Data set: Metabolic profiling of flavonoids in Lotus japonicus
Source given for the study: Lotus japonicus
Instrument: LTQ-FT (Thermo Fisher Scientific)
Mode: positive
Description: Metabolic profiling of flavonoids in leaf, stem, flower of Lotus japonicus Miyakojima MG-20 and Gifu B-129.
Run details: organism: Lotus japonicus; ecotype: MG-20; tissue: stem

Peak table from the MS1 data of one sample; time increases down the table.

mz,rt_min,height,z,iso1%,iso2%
380.032,17.16,1.6e4,-,-,-
250.210,17.17,3.1e4,-,-,-
810.399,17.23,4.3e4,-,-,-
249.206,17.24,2.9e4,-,-,-
814.968,17.26,1.4e4,-,-,-
249.206,17.31,2.7e4,-,-,-
266.232,17.42,2.6e4,-,-,-
271.188,17.45,1.5e4,-,-,-
378.035,17.49,3.9e4,1,22,-
271.188,17.50,1.5e4,-,-,-
376.038,17.55,4.3e4,-,-,-
1104.704,17.55,1.4e4,-,-,-
249.206,17.60,2.7e4,-,-,-
266.232,17.60,2.4e4,-,-,-
551.854,17.62,1.8e4,-,-,-
266.232,17.75,2.6e4,-,-,-
810.395,17.76,5.1e4,-,-,-
1126.612,17.76,2.3e4,-,-,-
377.042,17.79,2.7e4,-,-,-
379.038,17.79,1.8e4,-,-,-
378.035,17.80,4.2e4,-,-,-
249.206,17.82,2.9e4,-,-,-
1139.603,17.82,4.0e4,-,-,-
1101.654,17.83,1.5e4,-,-,-
376.038,17.85,4.2e4,-,-,-
266.232,17.88,2.6e4,-,-,-
380.032,17.90,4.1e4,-,-,-
386.167,17.90,1.8e4,-,-,-
271.188,17.92,1.5e4,-,-,-
249.206,17.97,3.1e4,-,-,-
271.188,17.97,1.5e4,-,-,-
279.154,18.00,1.6e4,-,-,-
279.155,18.02,1.7e4,-,-,-
320.133,18.03,2.3e4,-,-,-
376.038,18.05,4.8e4,-,-,-
570.336,18.06,2.1e4,-,-,-
478.984,18.06,1.8e4,-,-,-
249.206,18.10,2.7e4,1,22,-
559.362,18.11,1.4e4,-,-,-
550.848,18.13,1.4e4,-,-,-
266.232,18.14,2.9e4,-,-,-
378.035,18.19,4.2e4,-,-,-
290.095,18.21,1.4e4,-,-,-
600.161,18.22,4.6e4,1,18,-
299.579,18.24,1.4e4,-,-,-
311.074,18.25,5.5e4,-,-,-
378.035,18.27,4.2e4,-,-,-
376.038,18.28,5.3e4,-,-,-
380.032,18.28,1.7e4,-,-,-
610.271,18.31,4.9e4,-,-,-
249.206,18.33,2.8e4,1,23,-
249.206,18.38,2.3e4,-,-,-
327.047,18.39,3.3e4,-,-,-
377.039,18.39,2.8e4,-,-,-
378.035,18.41,4.4e4,-,-,-
812.990,18.46,1.7e4,-,-,-
414.285,18.46,1.5e4,-,-,-
816.984,18.49,3.9e4,1,29,60
814.987,18.49,3.8e4,-,-,-
249.206,18.50,2.8e4,-,-,-
266.232,18.50,2.6e4,-,-,-
480.983,18.51,1.5e4,-,-,-
1140.654,18.52,6.5e4,-,-,-
550.848,18.52,1.4e4,-,-,-
289.093,18.53,4.6e4,-,-,-
266.232,18.55,2.3e4,-,-,-
378.035,18.57,3.5e4,-,-,-
377.038,18.64,3.5e4,-,-,-
323.087,18.64,1.6e4,-,-,-
1141.657,18.65,2.6e4,-,-,-
271.188,18.65,1.5e4,-,-,-
249.206,18.66,3.4e4,-,-,-
380.031,18.67,5.7e4,-,-,-
266.232,18.71,2.6e4,-,-,-
444.147,18.74,3.2e4,-,-,-
377.042,18.75,3.2e4,-,-,-
439.192,18.76,6.1e4,-,-,-
266.232,18.76,2.7e4,-,-,-
460.121,18.76,1.9e4,-,-,-
376.038,18.77,4.1e4,-,-,-
249.206,18.77,3.1e4,-,-,-
378.035,18.79,4.2e4,-,-,-
271.188,18.79,1.6e4,-,-,-
266.232,18.85,2.4e4,-,-,-
540.947,18.89,1.8e4,-,-,-
1139.616,18.92,5.1e4,-,-,-
1140.600,18.92,2.8e4,-,-,-
1101.654,18.94,1.7e4,-,-,-
249.206,18.97,3.1e4,-,-,-
811.919,18.97,1.6e4,-,-,-
376.038,18.99,4.8e4,-,-,-
266.232,18.99,2.7e4,-,-,-
282.094,19.01,2.9e4,-,-,-
550.847,19.01,1.7e4,-,-,-
279.154,19.01,6.5e4,-,-,-
378.035,19.02,4.5e4,-,-,-
266.232,19.05,2.1e4,-,-,-
379.036,19.06,2.7e4,-,-,-
368.032,19.08,4.3e4,-,-,-
617.108,19.08,1.5e4,-,-,-
